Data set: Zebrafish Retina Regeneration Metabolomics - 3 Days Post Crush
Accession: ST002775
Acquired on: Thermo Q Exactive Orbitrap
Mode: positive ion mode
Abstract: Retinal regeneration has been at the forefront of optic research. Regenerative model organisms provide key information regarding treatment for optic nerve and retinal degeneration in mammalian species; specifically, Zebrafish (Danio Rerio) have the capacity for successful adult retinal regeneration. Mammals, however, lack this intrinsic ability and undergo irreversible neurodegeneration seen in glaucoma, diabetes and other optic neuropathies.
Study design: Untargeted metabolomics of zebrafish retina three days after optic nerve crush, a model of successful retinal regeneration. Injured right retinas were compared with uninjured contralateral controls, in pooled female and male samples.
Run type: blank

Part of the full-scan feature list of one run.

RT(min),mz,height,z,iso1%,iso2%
3.05,304.284,1.2e5,-,-,-
3.06,150.128,4.3e6,-,-,-
3.06,277.191,1.5e5,-,-,-
3.08,124.097,1.4e5,-,-,-
3.10,316.321,1.0e5,-,-,-
3.12,122.097,6.5e7,-,-,-
3.12,84.081,6.1e6,-,-,-
3.12,98.072,6.3e4,-,-,-
3.15,122.097,6.5e7,-,-,-
3.19,122.083,7.3e4,-,-,-
3.20,114.092,8.1e6,-,-,-
3.20,121.065,7.3e4,-,-,-
3.22,217.107,5.6e6,-,-,-
3.22,124.097,1.3e5,-,-,-
3.27,189.073,2.8e5,-,-,-
3.29,75.045,7.3e4,-,-,-
3.31,84.081,8.4e6,-,-,-
3.31,116.107,7.6e5,-,-,-
3.31,318.264,9.0e4,-,-,-
3.31,107.049,7.4e4,-,-,-
3.31,107.073,7.1e4,-,-,-
3.33,122.097,4.9e7,-,-,-
3.33,297.082,2.9e5,-,-,-
3.33,221.153,2.8e5,-,-,-
3.33,178.134,2.5e5,1,12,-
3.38,114.074,1.5e5,-,-,-
3.40,217.107,5.3e6,-,-,-
3.40,123.100,3.7e6,-,-,-
3.41,122.097,4.4e7,1,0,-
3.41,223.064,2.5e5,-,-,-
3.41,111.092,1.8e5,-,-,-
3.43,118.123,6.7e4,-,-,-
3.45,114.092,8.0e6,-,-,-
3.45,85.085,4.8e5,-,-,-
3.50,198.160,9.1e4,-,-,-
3.55,127.073,4.6e5,-,-,-
3.55,137.107,1.0e5,-,-,-
3.55,101.097,1.0e5,-,-,-
3.55,366.041,6.4e4,-,-,-
3.57,84.081,7.0e6,-,-,-
